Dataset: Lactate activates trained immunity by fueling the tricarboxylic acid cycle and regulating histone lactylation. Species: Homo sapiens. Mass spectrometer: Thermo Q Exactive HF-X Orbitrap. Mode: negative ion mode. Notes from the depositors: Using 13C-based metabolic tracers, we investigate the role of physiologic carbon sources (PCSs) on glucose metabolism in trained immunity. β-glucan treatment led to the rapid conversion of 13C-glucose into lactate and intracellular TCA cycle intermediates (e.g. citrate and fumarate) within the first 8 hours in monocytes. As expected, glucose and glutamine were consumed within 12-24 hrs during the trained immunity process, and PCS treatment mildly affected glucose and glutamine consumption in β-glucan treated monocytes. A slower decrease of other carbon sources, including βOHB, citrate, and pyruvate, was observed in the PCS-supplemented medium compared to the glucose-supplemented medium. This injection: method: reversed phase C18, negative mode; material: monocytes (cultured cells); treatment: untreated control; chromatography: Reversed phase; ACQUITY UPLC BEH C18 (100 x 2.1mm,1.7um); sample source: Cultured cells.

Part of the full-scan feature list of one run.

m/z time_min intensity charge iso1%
115.004 7.83 6.0e3 - -
122.025 7.84 4.6e4 - -
127.015 7.84 3.7e4 - -
116.072 7.84 3.4e4 - -
145.051 7.84 1.8e4 - -
75.009 7.85 1.1e5 - -
101.025 7.85 2.9e4 - -
84.991 7.85 2.4e4 - -
104.954 7.85 2.1e4 - -
92.928 7.85 1.5e4 - -
129.056 7.85 1.5e4 - -
151.062 7.85 7.8e3 - -
85.030 7.85 6.0e3 - -
122.976 7.85 5.6e3 - -
129.976 7.85 3.6e4 - -
143.035 7.85 8.6e3 - -
117.020 7.86 3.5e4 - -
147.030 7.86 1.2e4 - -
71.014 7.86 7.4e3 - -
126.031 7.87 3.1e4 - -
108.996 7.87 5.0e4 - -
140.986 7.88 9.4e3 - -
102.957 7.88 7.4e4 - -
146.966 7.88 7.0e4 - -
119.947 7.88 3.2e4 - -
99.008 7.89 2.0e4 1 5
71.014 7.89 7.5e3 - -
126.031 7.90 3.5e4 - -
134.048 7.90 2.4e4 - -
99.007 7.90 2.1e4 - -
123.012 7.90 1.5e4 - -
72.993 7.90 7.6e3 - -
92.928 7.90 1.5e4 - -
140.986 7.90 9.2e3 - -
141.020 7.90 7.9e3 - -
71.014 7.90 7.9e3 - -
112.999 7.90 5.7e3 - -
116.036 7.92 2.9e4 - -
76.970 7.92 1.2e4 - -
143.035 7.92 8.2e3 - -
115.004 7.92 6.4e3 - -
134.867 7.92 4.7e3 - -
151.062 7.92 7.7e3 - -
111.020 7.93 5.2e4 - -
138.988 7.93 4.0e4 - -
126.881 7.93 6.7e3 - -
122.976 7.93 5.8e3 - -
87.009 7.93 2.7e4 - -
91.004 7.93 5.6e3 - -
94.981 7.94 2.9e4 - -
99.008 7.94 2.0e4 - -
154.948 7.94 5.3e3 - -
88.041 7.94 4.8e4 - -
151.027 7.94 7.6e3 - -
112.052 7.95 1.4e5 - -
131.035 7.95 1.6e4 - -
111.009 7.95 5.2e3 - -
122.025 7.96 4.6e4 - -
145.051 7.96 2.0e4 - -
151.062 7.96 6.4e3 - -
85.030 7.96 6.1e3 - -
146.966 7.96 5.6e4 - -
127.015 7.96 3.4e4 - -
140.986 7.97 9.5e3 - -
85.030 7.98 5.3e3 - -
124.041 7.98 3.6e4 - -
101.025 7.98 2.8e4 - -
84.991 7.99 1.9e4 - -
108.996 7.99 5.5e4 - -
72.993 7.99 7.6e3 - -
96.960 8.00 4.8e4 - -
114.990 8.00 4.9e3 - -
146.966 8.00 6.8e4 - -
85.030 8.00 5.6e3 - -
101.981 8.01 6.2e3 - -
94.981 8.01 2.8e4 - -
88.041 8.02 4.0e4 - -
75.009 8.03 1.1e5 - -
102.957 8.03 7.2e4 - -
146.939 8.03 5.0e4 - -
119.947 8.03 3.8e4 - -
124.041 8.03 3.7e4 - -
138.988 8.03 3.6e4 - -
126.031 8.03 3.6e4 - -
153.004 8.03 3.4e4 - -
116.072 8.03 3.1e4 - -
134.048 8.03 2.7e4 - -
121.030 8.03 2.6e4 - -
104.954 8.03 2.4e4 - -
121.944 8.03 1.2e4 - -
143.035 8.03 8.1e3 - -
105.017 8.03 8.0e3 - -
148.044 8.03 5.4e3 - -
128.878 8.03 4.8e3 - -
96.960 8.03 4.8e4 - -
115.004 8.04 6.4e3 - -
88.041 8.05 4.6e4 - -
132.868 8.05 1.2e4 - -
140.986 8.05 9.9e3 - -
137.992 8.05 9.0e3 - -
146.939 8.05 4.9e4 - -
102.020 8.05 1.3e4 - -
152.007 8.05 7.5e3 - -
84.991 8.06 2.3e4 - -
99.009 8.06 9.5e3 - -
134.865 8.06 6.9e3 - -
111.020 8.06 5.5e4 - -
96.960 8.06 4.8e4 - -
138.988 8.06 3.6e4 - -
103.040 8.06 1.3e4 - -
151.062 8.06 8.7e3 - -
85.030 8.06 7.3e3 - -
115.997 8.06 5.1e3 - -
135.011 8.06 4.9e3 - -
75.009 8.08 1.0e5 - -
102.957 8.08 6.9e4 - -
100.934 8.08 1.7e4 - -
154.999 8.08 4.6e3 - -
71.014 8.09 6.9e3 - -
115.021 8.09 8.1e3 - -
96.960 8.10 4.8e4 - -
129.976 8.10 3.6e4 - -
115.004 8.10 5.6e3 - -
110.976 8.10 9.8e4 - -
96.960 8.10 4.8e4 - -
75.009 8.11 1.1e5 - -
119.035 8.11 3.9e4 - -
104.954 8.11 2.1e4 - -
145.051 8.11 2.0e4 - -
146.966 8.12 7.2e4 - -
146.939 8.12 5.0e4 - -
129.976 8.12 3.7e4 - -
142.051 8.12 2.7e4 - -
138.020 8.12 9.2e3 1 9
88.004 8.12 5.5e3 - -
101.025 8.12 2.8e4 - -
85.030 8.12 6.1e3 - -
112.999 8.12 5.3e3 - -
151.062 8.13 7.3e3 - -
140.984 8.13 4.5e3 - -
121.030 8.14 2.4e4 - -
124.041 8.14 3.8e4 - -
111.009 8.14 5.8e3 - -
146.939 8.15 4.8e4 - -
143.035 8.15 8.4e3 - -
71.014 8.15 7.4e3 - -
94.981 8.15 2.5e4 - -
140.986 8.16 9.2e3 - -
112.984 8.16 6.0e3 - -
146.966 8.17 6.6e4 - -
130.088 8.17 3.4e4 - -
126.031 8.17 3.3e4 - -
116.036 8.17 3.0e4 - -
144.965 8.17 9.8e3 - -
112.999 8.17 5.8e3 - -
94.030 8.17 4.6e3 - -
75.009 8.19 1.0e5 - -
110.976 8.19 9.8e4 1 2
146.939 8.19 4.6e4 - -
138.988 8.19 3.0e4 - -
130.051 8.19 2.3e4 - -
71.014 8.19 6.7e3 - -
96.960 8.20 4.8e4 - -
94.981 8.20 2.4e4 - -
151.062 8.20 8.3e3 - -
143.035 8.20 8.1e3 - -
114.990 8.20 4.9e3 - -
88.041 8.20 4.6e4 - -
75.009 8.21 1.1e5 - -
85.030 8.21 6.0e3 - -
108.997 8.22 4.3e4 - -
140.986 8.22 8.9e3 - -
122.025 8.23 4.7e4 - -
88.041 8.23 4.5e4 - -
87.009 8.23 2.8e4 - -
143.035 8.23 8.1e3 - -
85.030 8.23 6.1e3 - -
96.960 8.23 5.2e4 - -
111.020 8.23 5.1e4 - -
126.031 8.23 3.2e4 - -
146.939 8.24 4.8e4 - -
118.041 8.24 9.6e3 - -
75.009 8.25 1.1e5 - -
122.025 8.25 4.5e4 - -
102.949 8.25 1.2e4 - -
99.009 8.25 9.6e3 - -
110.976 8.26 1.0e5 - -
128.036 8.26 3.1e4 - -
142.051 8.26 2.6e4 - -
117.000 8.26 4.9e3 - -
146.966 8.27 5.5e4 - -
111.020 8.27 5.0e4 - -
88.041 8.27 4.3e4 - -
135.032 8.27 6.5e3 - -
85.030 8.28 5.4e3 - -
146.966 8.29 5.2e4 - -
134.048 8.29 2.3e4 - -
100.934 8.29 1.9e4 - -
88.041 8.31 4.3e4 - -
101.025 8.31 2.6e4 - -
71.014 8.31 7.2e3 - -
102.957 8.32 5.5e4 - -
126.031 8.32 3.3e4 - -
96.960 8.33 5.1e4 - -
85.030 8.33 6.1e3 - -
140.986 8.34 7.8e3 - -
108.996 8.35 3.6e4 - -
143.035 8.35 7.2e3 - -
111.020 8.36 5.0e4 - -
88.041 8.36 4.0e4 - -
153.004 8.36 2.6e4 - -
94.981 8.36 2.3e4 - -
72.993 8.36 8.5e3 - -
146.939 8.36 4.7e4 - -
134.048 8.36 2.4e4 - -
145.051 8.36 2.0e4 - -
75.009 8.37 1.0e5 - -
87.009 8.38 2.5e4 - -
143.035 8.38 7.4e3 - -
110.976 8.38 1.0e5 - -
102.957 8.38 7.3e4 - -
127.015 8.38 4.3e4 - -
129.976 8.38 4.1e4 - -
126.031 8.38 3.7e4 - -
124.041 8.38 3.6e4 - -
128.036 8.38 3.1e4 - -
101.025 8.38 2.8e4 - -
119.947 8.38 2.7e4 - -
104.954 8.38 2.4e4 - -
115.997 8.38 4.5e3 - -
99.009 8.39 8.5e3 - -
115.004 8.39 5.8e3 - -
146.939 8.40 4.5e4 - -
94.925 8.40 9.8e3 - -
97.012 8.41 6.2e3 - -
111.009 8.41 4.6e3 - -
145.051 8.42 1.9e4 - -
98.025 8.42 6.3e3 - -
88.041 8.42 4.1e4 - -
140.986 8.42 7.8e3 - -
139.004 8.42 4.9e3 - -
146.939 8.43 4.2e4 - -
96.960 8.44 4.4e4 - -
115.004 8.44 4.6e3 - -
75.009 8.45 1.0e5 - -
85.030 8.45 6.9e3 - -
138.988 8.45 2.3e4 - -
96.960 8.46 5.0e4 - -
143.035 8.46 7.3e3 - -
88.041 8.46 4.1e4 - -
100.934 8.46 2.0e4 - -
115.004 8.46 5.3e3 - -
96.960 8.48 5.1e4 - -
75.009 8.48 1.1e5 - -
85.030 8.48 6.0e3 - -
146.939 8.49 4.2e4 - -
110.976 8.50 1.0e5 - -
102.957 8.50 6.8e4 - -
111.020 8.50 5.9e4 - -
145.051 8.50 1.9e4 - -
74.025 8.50 1.3e4 - -
102.949 8.50 1.1e4 - -
151.062 8.50 9.5e3 - -
104.954 8.50 2.3e4 - -
85.030 8.50 6.2e3 - -
100.934 8.52 2.1e4 - -
99.009 8.53 1.8e4 - -
146.939 8.53 4.5e4 1 3
143.035 8.53 7.7e3 - -
71.014 8.53 6.4e3 - -
99.009 8.54 8.5e3 - -
140.986 8.54 6.4e3 - -
102.957 8.54 7.1e4 - -
96.960 8.54 5.1e4 - -
146.966 8.54 3.8e4 - -
128.036 8.54 3.1e4 - -
101.025 8.54 2.7e4 - -
142.051 8.54 2.7e4 - -
100.934 8.54 2.4e4 - -
118.051 8.54 8.1e3 - -
151.062 8.54 7.9e3 - -
85.030 8.54 5.7e3 - -
91.004 8.56 4.9e3 - -
88.041 8.56 4.4e4 - -
105.020 8.59 1.8e4 - -
85.030 8.59 5.9e3 - -
146.966 8.59 3.9e4 - -
104.954 8.59 2.5e4 - -
145.051 8.59 1.8e4 - -
114.990 8.59 6.2e3 - -
111.020 8.60 4.6e4 - -
119.947 8.60 2.0e4 - -
91.022 8.60 1.2e4 - -
102.957 8.61 6.8e4 - -
126.031 8.61 3.3e4 - -
99.009 8.61 8.4e3 - -
140.986 8.61 7.2e3 - -
115.921 8.61 2.0e4 - -
138.020 8.61 8.9e3 - -
143.035 8.61 7.1e3 - -
102.957 8.64 6.6e4 - -
111.020 8.64 5.0e4 - -
122.025 8.64 4.2e4 - -
126.031 8.64 3.1e4 - -
134.048 8.64 2.1e4 - -
85.030 8.64 5.9e3 - -
96.960 8.64 5.2e4 - -
151.062 8.64 6.8e3 - -
112.052 8.65 1.4e5 - -
75.009 8.67 1.0e5 - -
94.925 8.67 8.0e3 - -
135.032 8.67 6.3e3 - -
102.957 8.67 6.6e4 - -
143.035 8.67 8.7e3 - -
116.929 8.67 5.8e3 - -
122.025 8.68 4.4e4 - -
121.030 8.68 2.4e4 - -
88.041 8.69 4.0e4 - -
124.041 8.69 3.2e4 - -
71.014 8.69 6.6e3 - -
114.990 8.69 6.2e3 - -
134.048 8.69 2.2e4 - -
153.004 8.69 1.7e4 - -
145.051 8.69 1.7e4 - -
143.035 8.70 7.0e3 - -
128.036 8.71 3.0e4 - -
151.062 8.71 7.7e3 - -
102.957 8.71 6.4e4 - -
88.041 8.71 4.1e4 - -
96.960 8.72 5.2e4 - -
146.939 8.72 3.8e4 - -
71.014 8.72 6.3e3 - -
126.031 8.74 3.1e4 - -
108.996 8.74 2.9e4 - -
87.009 8.74 2.7e4 1 6
115.040 8.74 1.4e4 - -
122.976 8.74 6.2e3 - -
75.009 8.75 1.1e5 - -
102.957 8.75 7.2e4 - -
122.025 8.75 4.4e4 - -
119.035 8.75 3.7e4 - -
115.921 8.75 2.5e4 - -
130.945 8.75 1.9e4 - -
129.020 8.75 1.8e4 - -
147.030 8.75 1.2e4 - -
99.009 8.75 9.0e3 1 10
110.976 8.75 1.2e5 1 1
129.056 8.75 1.5e4 - -
142.997 8.75 5.9e3 - -
155.002 8.75 4.8e3 - -
125.001 8.75 4.5e3 - -
101.025 8.76 2.5e4 - -
97.012 8.76 6.1e3 - -
145.051 8.76 1.9e4 - -
102.957 8.77 7.2e4 - -
111.020 8.77 5.0e4 - -
88.041 8.77 4.0e4 - -
100.934 8.77 2.9e4 - -
134.048 8.77 2.2e4 - -
74.025 8.77 1.3e4 - -
143.035 8.77 7.7e3 - -
157.051 8.77 5.3e3 - -
85.030 8.77 6.8e3 - -
114.990 8.77 6.5e3 - -
124.041 8.78 3.4e4 - -
75.009 8.79 1.0e5 - -
146.939 8.79 3.8e4 - -
143.035 8.79 7.9e3 - -
121.030 8.80 2.5e4 - -
96.960 8.81 5.0e4 - -
122.025 8.81 4.0e4 - -
138.988 8.81 1.1e4 - -
102.949 8.81 9.8e3 - -
143.035 8.81 8.7e3 - -
151.062 8.81 7.1e3 - -
88.041 8.82 3.9e4 - -
102.957 8.82 6.5e4 - -
101.025 8.82 2.6e4 - -
134.048 8.82 2.0e4 - -
115.004 8.82 5.1e3 - -
91.004 8.83 4.7e3 - -
71.014 8.85 6.2e3 - -
114.990 8.85 5.9e3 - -
112.052 8.86 1.4e5 - -
75.009 8.86 1.1e5 - -
101.025 8.86 2.7e4 - -
151.062 8.86 8.1e3 - -
111.009 8.86 4.8e3 - -
102.957 8.86 6.3e4 1 2
88.041 8.86 4.0e4 - -
87.009 8.86 2.6e4 - -
115.921 8.86 2.4e4 - -
134.048 8.86 1.9e4 - -
143.035 8.86 7.9e3 - -
112.052 8.87 1.3e5 - -
75.009 8.89 9.8e4 - -
111.020 8.89 4.5e4 - -
146.939 8.89 3.6e4 1 2
151.062 8.90 7.0e3 - -
126.031 8.91 3.1e4 - -
